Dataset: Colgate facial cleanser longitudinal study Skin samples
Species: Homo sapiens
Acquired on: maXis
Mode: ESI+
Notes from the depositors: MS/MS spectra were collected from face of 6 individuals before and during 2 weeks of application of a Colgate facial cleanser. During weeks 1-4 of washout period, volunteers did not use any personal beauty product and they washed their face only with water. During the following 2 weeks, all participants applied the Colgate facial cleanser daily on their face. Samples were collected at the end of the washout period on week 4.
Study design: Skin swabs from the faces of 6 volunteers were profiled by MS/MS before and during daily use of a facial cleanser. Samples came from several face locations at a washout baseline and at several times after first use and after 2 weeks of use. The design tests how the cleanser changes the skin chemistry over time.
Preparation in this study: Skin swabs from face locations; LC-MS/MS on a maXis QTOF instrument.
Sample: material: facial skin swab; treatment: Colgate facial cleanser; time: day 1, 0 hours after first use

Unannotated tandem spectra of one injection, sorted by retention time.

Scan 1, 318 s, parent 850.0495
<pre>
184.0729 62
227.9270 49
250.9097 46
319.9308 72
323.2187 45
523.9723 41
563.9668 57
583.9789 41
635.9726 43
655.9740 53
675.9905 64
807.9965 999
808.9966 105
850.0505 378
</pre>

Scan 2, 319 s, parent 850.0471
<pre>
93.0698 61
197.1227 58
236.1515 57
245.9408 67
315.1680 60
319.9312 119
359.9487 63
378.1947 57
583.9789 67
655.9920 65
675.9855 185
808.0061 999
809.0022 158
850.0407 439
</pre>

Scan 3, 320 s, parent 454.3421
<pre>
95.0842 52
111.0820 64
133.1010 71
177.1248 55
179.1417 59
198.0767 72
272.2102 59
280.2555 50
311.2593 51
318.2153 75
330.2178 103
408.3335 115
437.2797 58
454.3407 999
</pre>

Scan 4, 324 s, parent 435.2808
<pre>
95.0822 111
127.0741 117
141.0512 109
169.0944 109
203.1864 138
225.1053 105
253.1496 105
302.0834 151
414.1670 106
417.2750 485
419.2980 155
433.2209 115
433.2604 170
435.2802 999
</pre>

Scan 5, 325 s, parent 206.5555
<pre>
105.0327 999
105.0538 36
117.0021 85
160.9934 167
168.9862 77
178.9922 129
197.0112 137
204.9688 56
</pre>

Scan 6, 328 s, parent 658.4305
<pre>
177.1097 15
225.2195 20
242.2442 15
278.2853 56
290.2849 14
308.2937 288
309.2977 80
310.2963 18
326.3038 153
327.3060 38
338.1043 17
344.3149 999
345.3212 235
346.3141 20
</pre>

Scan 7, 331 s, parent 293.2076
<pre>
107.0846 63
119.0811 78
125.0533 83
179.1075 77
189.1608 60
211.1320 94
225.0874 83
246.1875 73
251.1629 84
275.1944 81
275.9957 60
277.1789 67
291.1944 208
293.2090 999
</pre>

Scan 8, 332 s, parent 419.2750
<pre>
161.0577 34
170.1147 63
175.1121 33
181.0676 33
188.0715 37
229.1566 57
233.0817 34
287.1587 34
313.2999 39
343.2141 52
377.1344 38
401.2574 116
417.2581 137
419.2720 999
</pre>

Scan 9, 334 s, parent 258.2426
<pre>
122.1025 234
140.1117 40
177.0860 70
177.1649 252
212.1911 117
238.2204 139
239.1246 212
239.1911 223
240.2248 165
240.2574 110
241.2300 99
258.2440 999
</pre>

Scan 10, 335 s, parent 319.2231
<pre>
91.0523 87
93.0641 59
109.0993 150
120.0849 63
149.1310 111
159.1190 108
161.1243 66
175.1008 59
178.0842 64
209.1941 58
273.1739 72
275.1629 66
281.0997 73
319.2231 999
</pre>

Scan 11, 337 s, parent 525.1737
<pre>
99.0418 146
123.0459 121
123.1192 140
125.0976 170
153.0693 102
157.0991 196
168.1076 108
286.0431 103
311.2212 103
505.3216 137
522.2892 183
523.2737 121
523.3090 128
525.1813 999
</pre>

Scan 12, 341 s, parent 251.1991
<pre>
97.0661 688
111.1102 393
115.0355 475
123.1176 614
149.0951 671
155.1096 655
157.0957 483
163.1075 532
167.1098 655
174.1385 524
191.1755 655
215.1747 458
233.1877 762
235.2012 999
</pre>

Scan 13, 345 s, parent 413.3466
<pre>
131.0649 245
133.0605 227
175.1197 340
209.1922 179
227.1663 240
270.1091 169
281.1378 199
293.2123 250
312.2920 182
355.3078 182
395.2808 323
395.3042 371
397.2924 212
413.3430 999
</pre>

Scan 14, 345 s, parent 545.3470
<pre>
90.0522 136
183.1710 23
272.2204 999
273.2256 164
293.2091 25
295.2067 22
303.1296 22
329.2168 22
403.2372 26
431.2256 25
431.2647 39
525.3263 22
542.3956 22
545.3470 180
</pre>

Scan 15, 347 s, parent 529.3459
<pre>
119.0825 122
161.0954 130
183.0967 113
211.1001 127
224.2244 118
241.0967 127
261.1109 153
272.2178 209
326.1689 124
329.2003 110
397.2253 115
413.2666 121
527.2936 205
529.3459 999
</pre>

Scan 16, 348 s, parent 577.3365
<pre>
85.0280 117
107.0483 130
176.0986 133
191.1037 133
249.1431 119
261.1089 131
275.1212 548
294.2311 114
303.1927 139
537.3798 112
574.3464 164
575.3070 155
575.3438 275
577.3289 999
</pre>

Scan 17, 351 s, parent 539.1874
<pre>
93.0692 17
95.0436 21
107.0831 19
177.1087 17
205.1584 16
211.1309 16
267.1285 17
267.1539 22
293.2216 18
364.3044 22
365.2238 17
409.2757 23
459.3285 21
539.1896 999
</pre>

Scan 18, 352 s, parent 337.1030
<pre>
105.0701 41
119.0839 42
143.1027 39
155.1484 48
187.1234 67
199.1422 47
233.1855 42
245.0713 46
246.2125 50
290.2251 38
303.1727 40
319.2335 103
335.2165 210
337.1079 999
</pre>

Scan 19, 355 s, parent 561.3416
<pre>
95.0860 138
97.1007 134
125.0973 118
163.0719 127
201.1643 129
203.1432 141
263.1393 130
282.2569 115
293.2105 134
301.1942 137
365.2353 132
559.3133 203
559.3872 143
561.3443 999
</pre>

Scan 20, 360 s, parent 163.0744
<pre>
105.0317 334
163.0747 999
</pre>

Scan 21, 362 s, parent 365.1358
<pre>
113.1350 604
127.0238 443
145.0614 532
167.1040 500
177.1102 677
195.1158 427
207.1452 427
267.2257 645
281.0920 604
345.2398 830
349.2911 451
363.1723 516
363.3034 854
363.3181 999
</pre>

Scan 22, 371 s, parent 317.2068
<pre>
95.0855 92
105.0322 131
149.0596 82
150.0698 116
195.1357 129
197.1560 94
198.1522 82
223.0930 43
247.1694 62
250.2349 65
270.1472 90
281.2504 80
315.2359 52
317.2039 999
</pre>

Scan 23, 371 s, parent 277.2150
<pre>
109.0691 385
119.0894 459
139.0714 368
149.0979 758
167.1087 637
179.0006 344
181.1244 379
197.1188 304
215.0220 390
231.2098 362
243.2028 287
259.2136 419
261.2302 350
277.2185 999
</pre>

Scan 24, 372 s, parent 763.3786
<pre>
89.0596 42
130.0862 63
181.0810 43
321.1425 93
365.1307 349
366.1310 48
387.2749 39
419.1758 69
421.2314 999
422.2370 156
423.2426 58
423.2843 42
761.4269 54
761.4908 62
</pre>

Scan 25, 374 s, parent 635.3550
<pre>
177.1080 126
220.1372 116
247.1968 119
293.2137 228
317.2004 118
337.1036 175
337.2307 130
338.1060 119
338.1646 185
349.1961 130
349.2343 172
365.1345 999
633.3658 262
633.4257 176
</pre>

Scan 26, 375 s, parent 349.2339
<pre>
95.0472 69
122.0941 64
133.1014 88
155.0702 83
157.1153 65
177.1583 95
178.0503 88
260.1680 54
288.2047 54
293.2677 71
315.0730 47
333.2415 52
347.2032 58
349.2315 999
</pre>

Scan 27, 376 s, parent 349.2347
<pre>
101.0774 55
121.0969 62
133.0998 63
155.1039 52
159.1159 56
175.1466 69
193.0934 70
195.1262 66
245.2283 85
255.2243 49
287.2576 79
337.2050 52
347.2155 83
349.2317 999
</pre>

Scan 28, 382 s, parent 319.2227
<pre>
113.0578 59
121.1018 67
151.0935 45
187.1430 51
247.2395 46
275.0728 46
279.0993 37
285.2440 59
301.2142 356
302.2116 155
303.2326 69
317.2795 58
317.2959 49
319.2270 999
</pre>

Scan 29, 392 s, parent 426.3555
<pre>
85.0283 569
97.0970 154
107.0831 275
127.0772 131
165.0234 109
175.1148 195
225.1412 111
263.2289 163
277.2015 128
318.2057 147
324.3237 999
325.3264 173
424.1743 151
424.3265 138
</pre>

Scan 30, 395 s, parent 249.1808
<pre>
93.0692 72
106.0497 96
109.1027 95
124.0837 147
189.1613 80
223.1665 79
227.0887 72
233.1845 82
233.2292 68
245.0993 111
249.1786 999
</pre>

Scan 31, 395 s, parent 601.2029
<pre>
89.0576 20
177.1107 17
233.0746 143
234.0781 17
319.2256 26
381.0922 101
382.1002 21
393.1820 19
415.2762 13
479.1692 64
598.4652 42
599.3170 20
599.3796 33
601.2030 999
</pre>

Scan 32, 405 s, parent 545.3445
<pre>
95.0893 48
219.1371 60
243.1702 103
248.1678 56
303.1946 112
329.2089 697
330.2122 231
344.2233 71
371.2137 106
372.2226 51
429.2531 46
542.3380 82
543.3682 125
545.3460 999
</pre>

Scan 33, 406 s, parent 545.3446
<pre>
177.0912 48
203.1113 57
245.1492 63
249.1753 54
251.1783 50
319.1794 51
329.2077 741
330.2095 191
343.2290 113
361.2364 57
371.2201 162
543.3217 86
543.3746 120
545.3427 999
</pre>

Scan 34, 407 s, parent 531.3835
<pre>
95.0849 27
175.1461 19
191.1852 18
217.1094 17
313.2119 34
345.2341 29
451.3179 18
452.3333 19
453.3500 18
469.3346 38
470.3268 20
528.4418 17
529.3482 170
531.3844 999
</pre>

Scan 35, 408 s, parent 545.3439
<pre>
233.1672 51
245.1393 47
259.1282 63
304.1946 52
329.2073 543
330.2110 165
343.2237 169
344.2231 50
345.2309 47
371.2178 120
387.2494 145
487.3007 47
543.3188 90
545.3437 999
</pre>

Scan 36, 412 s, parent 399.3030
<pre>
113.0932 18
118.0888 19
217.0310 19
248.2074 24
255.1615 18
255.2274 20
277.2144 18
315.1629 17
339.2649 140
340.2669 49
355.2813 17
379.3098 17
397.2888 87
399.3071 999
</pre>

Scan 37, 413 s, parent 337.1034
<pre>
95.0482 46
125.0885 43
135.1181 49
215.0395 53
251.2375 41
275.1236 41
283.1532 53
291.2675 42
293.2120 86
295.2234 64
312.1597 55
313.1433 152
335.1780 67
337.1050 999
</pre>

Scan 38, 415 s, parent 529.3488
<pre>
147.1160 70
313.2144 307
327.2238 58
329.2032 102
371.2667 69
413.2686 103
414.2627 76
471.3152 76
509.4017 79
511.3368 74
526.4313 68
527.2579 64
527.3508 999
529.3494 791
</pre>

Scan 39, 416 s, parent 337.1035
<pre>
165.0921 32
179.0530 33
189.1591 24
199.2053 24
215.0318 30
217.0348 21
275.2366 36
279.2628 26
295.2263 52
313.1465 157
314.1465 25
335.2594 52
335.3152 53
337.1024 999
</pre>

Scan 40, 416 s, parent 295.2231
<pre>
85.0635 204
95.0843 252
109.0976 269
114.1027 176
156.1472 249
171.1152 179
177.1670 190
213.1847 179
237.1130 260
237.1878 425
262.2265 201
277.2213 185
293.2448 479
295.2249 999
</pre>

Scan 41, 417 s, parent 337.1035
<pre>
85.1016 56
123.0766 67
125.0879 61
192.1445 57
217.1421 60
249.1087 61
276.2409 51
295.2265 104
313.1593 58
318.2539 52
335.1770 69
335.2258 73
335.2547 116
337.1018 999
</pre>

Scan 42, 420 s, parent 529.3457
<pre>
125.0941 55
211.1740 42
313.2131 264
314.2140 68
355.2272 70
387.2486 127
413.2693 73
447.2641 51
471.3095 47
509.4205 42
526.4288 97
527.3296 114
527.3944 47
529.3461 999
</pre>

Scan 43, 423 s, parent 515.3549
<pre>
133.0839 8
239.1469 17
289.1763 13
329.3037 8
339.2341 9
353.2636 7
397.2682 26
435.3669 78
436.3690 24
455.3151 12
457.3378 9
512.3536 8
513.3526 296
515.3536 999
</pre>

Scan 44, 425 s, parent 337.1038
<pre>
161.0955 37
172.9564 40
176.0701 38
180.1781 85
214.1126 80
236.2461 60
246.1975 47
271.0455 77
273.1842 64
291.1899 58
321.2889 49
335.1761 85
335.2582 403
337.1053 999
</pre>

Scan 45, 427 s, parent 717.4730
<pre>
93.0695 7
101.0971 7
133.0845 10
192.1375 8
242.2851 9
253.1488 9
281.2438 10
282.2512 10
393.2780 8
463.2435 17
700.4622 9
714.5247 16
715.4608 23
717.4736 999
</pre>

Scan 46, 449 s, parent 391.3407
<pre>
93.0694 316
109.0995 200
125.0534 246
133.0829 316
149.0175 583
195.1208 999
196.1249 208
251.0467 283
347.2459 200
350.2300 537
350.3078 404
354.2706 221
389.2327 270
391.3355 637
</pre>

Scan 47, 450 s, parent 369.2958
<pre>
95.0873 119
97.0644 123
138.1368 88
145.1023 359
159.1276 99
213.1586 167
217.1552 147
235.9757 88
277.2450 92
297.2194 85
311.1440 104
367.2841 743
367.3352 730
369.2937 999
</pre>

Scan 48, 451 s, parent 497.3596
<pre>
176.1155 39
181.1334 38
187.1074 33
194.1556 30
195.1027 32
295.2272 34
381.2778 181
382.2774 71
386.1940 30
397.3571 28
423.2897 56
439.3233 95
495.3524 176
497.3604 999
</pre>

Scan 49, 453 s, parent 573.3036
<pre>
253.0863 9
313.2877 10
325.2055 10
453.3558 13
454.3510 8
469.3497 16
470.3566 10
493.3485 13
493.4089 17
494.4252 8
554.4938 10
571.3478 11
571.3922 19
573.3054 999
</pre>

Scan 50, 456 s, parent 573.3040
<pre>
225.2163 70
249.2226 86
266.2486 86
294.2433 63
312.2477 97
313.2571 38
330.2579 57
518.4517 54
536.4713 38
537.4664 38
554.4807 265
555.4710 92
571.4001 39
573.3015 999
</pre>

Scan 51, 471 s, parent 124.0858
<pre>
83.0588 7
108.9663 15
124.0847 999
</pre>

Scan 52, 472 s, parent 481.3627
<pre>
111.0740 10
165.0904 14
165.1593 10
185.1348 9
207.1404 19
232.1354 10
273.1887 11
275.2010 9
321.3165 11
419.3426 10
463.3989 13
464.3886 10
479.3346 58
481.3629 999
</pre>

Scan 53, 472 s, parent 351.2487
<pre>
93.0720 32
99.0670 50
107.0819 63
163.1136 39
177.1676 35
189.1655 33
209.1839 32
223.2397 55
227.1757 34
227.1964 38
349.1854 57
349.2689 930
349.7158 34
351.2495 999
</pre>

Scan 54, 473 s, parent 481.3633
<pre>
85.0247 18
87.0476 13
95.0827 15
97.0672 16
109.0633 22
161.1348 14
177.1605 17
311.1957 17
323.3326 15
447.3092 18
463.3953 24
464.4134 28
479.3424 89
481.3626 999
</pre>

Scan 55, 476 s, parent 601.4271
<pre>
99.0798 15
135.0776 12
163.1085 22
189.1240 15
215.1764 20
233.1965 13
288.2056 13
305.1654 15
326.2304 27
344.2426 27
582.4692 18
598.4066 14
599.4246 38
601.4250 999
</pre>

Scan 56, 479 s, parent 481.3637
<pre>
111.1128 35
157.1649 31
195.0997 36
221.1160 33
223.1268 95
242.2143 62
325.1691 34
325.9928 38
374.1109 31
407.2630 38
439.3238 145
463.4344 33
479.3729 107
481.3648 999
</pre>

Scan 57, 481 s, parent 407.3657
<pre>
97.1039 219
149.0584 402
163.1450 178
173.1385 159
199.1491 217
215.1825 192
219.2126 135
241.2071 155
242.2005 149
243.2013 125
309.2508 125
365.1417 125
371.3247 145
407.3692 999
</pre>

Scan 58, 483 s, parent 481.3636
<pre>
113.0970 44
181.1271 45
188.0826 45
207.1405 49
239.1634 97
267.2292 99
275.1615 57
399.3307 47
423.3777 52
463.4062 116
464.4001 75
479.2618 154
479.3400 191
481.3652 999
</pre>

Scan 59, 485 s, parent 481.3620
<pre>
97.0984 36
115.1111 35
118.0919 36
167.1070 49
173.1532 77
174.1557 62
175.1328 37
189.1302 35
363.1704 36
463.3371 42
477.3633 45
479.3457 172
479.4028 46
481.3654 999
</pre>

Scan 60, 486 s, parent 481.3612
<pre>
115.1109 205
117.0904 232
155.1086 80
163.1095 81
173.1516 266
176.1385 80
179.0683 83
209.1235 86
227.1261 123
233.1734 242
291.1883 83
291.2130 111
479.3563 275
481.3629 999
</pre>

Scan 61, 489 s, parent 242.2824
<pre>
139.0737 63
242.2828 999
</pre>

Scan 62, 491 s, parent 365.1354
<pre>
99.0409 77
123.0795 35
133.0970 51
180.1004 63
229.2086 37
231.0122 71
237.1871 72
239.2104 72
249.7553 28
267.1544 48
363.2163 58
363.2867 171
365.1375 999
</pre>

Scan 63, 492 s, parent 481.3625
<pre>
107.0463 54
115.1140 155
134.0607 49
177.1207 51
185.1118 47
187.1068 64
253.1395 43
302.1334 50
359.3295 45
464.4109 51
478.3704 64
479.3488 240
479.4104 50
481.3652 999
</pre>

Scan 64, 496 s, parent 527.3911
<pre>
119.0834 101
175.1304 61
179.0781 52
201.1313 98
214.1198 67
244.1153 68
249.1096 93
271.1592 70
280.1618 52
373.2028 88
400.0530 57
430.3796 68
469.3673 63
527.3904 999
</pre>

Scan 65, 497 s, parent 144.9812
<pre>
121.9650 862
144.9822 999
</pre>

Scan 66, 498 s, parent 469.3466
<pre>
102.0661 92
109.1003 112
113.0575 71
145.0699 126
199.1545 75
201.1635 70
284.2767 98
325.0224 57
410.3459 90
429.2993 71
434.4032 78
467.2628 65
467.3710 76
469.3510 999
</pre>

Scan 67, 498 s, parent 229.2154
<pre>
85.0999 140
89.0545 67
103.0781 81
146.9598 116
229.2126 999
</pre>

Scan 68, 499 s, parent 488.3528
<pre>
93.0657 214
101.0555 195
107.0801 210
148.0427 259
160.0450 169
203.1395 214
215.1321 203
280.1786 218
312.2750 195
367.3427 240
381.3563 237
413.7552 248
486.3760 195
488.3474 999
</pre>

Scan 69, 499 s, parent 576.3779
<pre>
125.0675 465
129.0859 488
133.0841 580
135.1177 511
189.0884 458
189.1335 511
247.0915 610
337.3147 503
356.2356 587
460.3383 465
573.3705 496
573.4125 999
574.3501 465
574.4351 557
</pre>

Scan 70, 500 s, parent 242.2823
<pre>
139.6284 23
242.2812 999
</pre>

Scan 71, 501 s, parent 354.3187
<pre>
119.0846 360
191.1792 300
209.2283 251
223.0994 317
237.1454 338
265.1530 262
291.2811 311
307.2712 306
312.3173 404
313.1331 317
314.3001 344
327.3031 267
331.3048 999
352.3553 267
</pre>

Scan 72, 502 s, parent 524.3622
<pre>
99.0439 447
101.0562 502
115.1096 999
161.0911 385
207.0997 416
227.1328 459
253.2145 502
318.2012 502
352.2035 440
371.2447 416
483.3373 577
487.3160 546
521.4729 540
522.5894 428
</pre>

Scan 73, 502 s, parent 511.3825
<pre>
81.0308 204
115.0433 148
115.1100 212
116.1148 150
117.0899 308
173.1518 999
174.1580 284
175.1288 382
183.1421 145
214.1482 145
231.1931 323
297.2197 112
417.2400 109
509.3790 332
</pre>

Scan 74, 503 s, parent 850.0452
<pre>
127.0787 127
235.1588 110
337.1760 104
399.8840 91
431.9500 144
450.3716 99
516.3172 111
551.3071 117
655.9946 160
675.9714 110
808.0026 999
809.0035 167
847.5867 153
850.0538 333
</pre>

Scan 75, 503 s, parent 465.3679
<pre>
85.0976 95
109.0956 69
133.0867 129
195.1328 92
205.2038 66
234.1368 72
257.1633 91
300.2805 65
337.0903 97
369.3226 82
381.3090 87
390.3269 86
463.3476 170
465.3677 999
</pre>

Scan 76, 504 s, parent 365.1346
<pre>
97.0999 74
123.0800 74
127.0371 76
150.1340 62
176.1492 66
193.0845 87
204.0788 64
223.1297 76
277.1436 69
305.0924 89
347.2612 64
363.1740 105
363.2780 119
365.1330 999
</pre>

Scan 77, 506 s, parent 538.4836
<pre>
249.2262 84
266.2434 236
280.2634 84
281.2950 100
282.2781 999
283.2823 117
299.3046 201
300.2459 134
300.3081 80
314.2670 242
315.2700 74
520.4788 239
521.4647 81
538.4869 514
</pre>

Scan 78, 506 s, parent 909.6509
<pre>
137.0534 57
222.1393 54
296.2164 57
311.1527 68
319.1837 53
379.2085 51
465.3577 58
469.2967 115
470.2917 64
788.4389 52
863.5665 53
906.5784 58
907.6613 72
909.6457 999
</pre>

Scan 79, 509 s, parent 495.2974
<pre>
91.0505 19
109.1027 27
137.1314 18
155.1083 16
183.0954 16
195.0982 43
209.1610 20
223.1231 16
237.1371 15
355.2586 18
356.2605 18
493.2437 17
493.3793 20
495.2991 999
</pre>

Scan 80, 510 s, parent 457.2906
<pre>
143.0662 63
149.1373 84
153.0883 60
186.1347 65
200.1324 64
223.0889 65
227.0910 100
259.2342 58
288.2419 65
395.3758 61
441.2874 81
455.3476 90
455.4110 72
457.2846 999
</pre>

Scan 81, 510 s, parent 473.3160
<pre>
177.1592 259
190.1084 293
227.1674 235
249.0612 471
305.1234 313
306.1380 289
307.2617 613
315.2346 502
361.1898 359
417.2609 401
418.2628 293
433.3141 239
471.3370 999
471.3985 247
</pre>

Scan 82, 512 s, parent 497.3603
<pre>
107.0906 95
165.0841 88
166.1157 71
183.0984 111
195.1010 89
240.1595 82
249.1425 117
254.2356 98
281.2570 82
355.2630 164
393.2467 73
412.1750 78
495.3068 193
497.3570 999
</pre>

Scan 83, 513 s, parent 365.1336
<pre>
89.0588 122
109.0662 72
117.0886 112
175.1034 80
206.1195 96
208.1344 99
217.1190 69
273.1137 72
304.1284 71
316.3012 121
347.3271 72
363.2098 130
363.3122 86
365.1362 999
</pre>

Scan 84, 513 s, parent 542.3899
<pre>
81.0288 135
115.1090 555
117.0903 491
173.1523 999
174.1534 93
175.1345 186
214.1554 196
231.1947 208
233.1730 328
271.2620 171
289.2372 145
291.2161 119
347.2722 104
371.2388 119
</pre>

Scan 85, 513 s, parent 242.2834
<pre>
207.1316 60
242.2832 999
</pre>

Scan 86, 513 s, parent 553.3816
<pre>
115.1101 210
135.1191 87
173.1504 137
174.1461 72
177.1139 68
185.1318 72
242.2172 70
255.1580 70
297.1612 83
550.6423 80
551.3549 75
551.3908 74
551.4277 116
553.3831 999
</pre>

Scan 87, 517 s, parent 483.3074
<pre>
83.0476 55
136.1186 62
147.0805 61
170.1059 58
177.0844 63
220.1718 54
227.1663 50
267.1201 66
480.4104 132
481.2518 90
481.2957 52
481.3690 77
481.4036 204
483.3027 999
</pre>

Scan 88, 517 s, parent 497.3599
<pre>
81.0691 161
99.0838 168
161.0577 161
195.0955 233
196.1019 286
226.2162 154
239.1092 140
239.1639 156
249.1463 147
297.2156 224
354.0915 154
451.3683 245
495.2383 186
497.3564 999
</pre>

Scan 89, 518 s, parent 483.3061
<pre>
163.1119 44
165.0851 43
197.0803 44
197.1557 41
225.1850 41
227.0870 62
285.2328 41
351.1802 69
379.3349 56
408.3740 40
447.3017 39
481.2546 88
481.3723 121
483.3078 999
</pre>

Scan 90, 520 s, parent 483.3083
<pre>
96.0899 102
191.1836 123
193.1205 105
209.1542 109
221.1078 111
229.1461 105
254.0970 130
286.1509 121
295.1509 119
320.1693 118
481.3507 165
481.3813 116
481.4134 237
483.3050 999
</pre>

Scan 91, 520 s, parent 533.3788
<pre>
87.0422 137
105.0002 241
166.1652 182
201.1088 166
216.1834 166
235.1264 120
254.1532 192
263.2329 205
279.1402 181
280.2594 320
282.2755 126
296.2489 391
531.3774 261
533.3746 999
</pre>
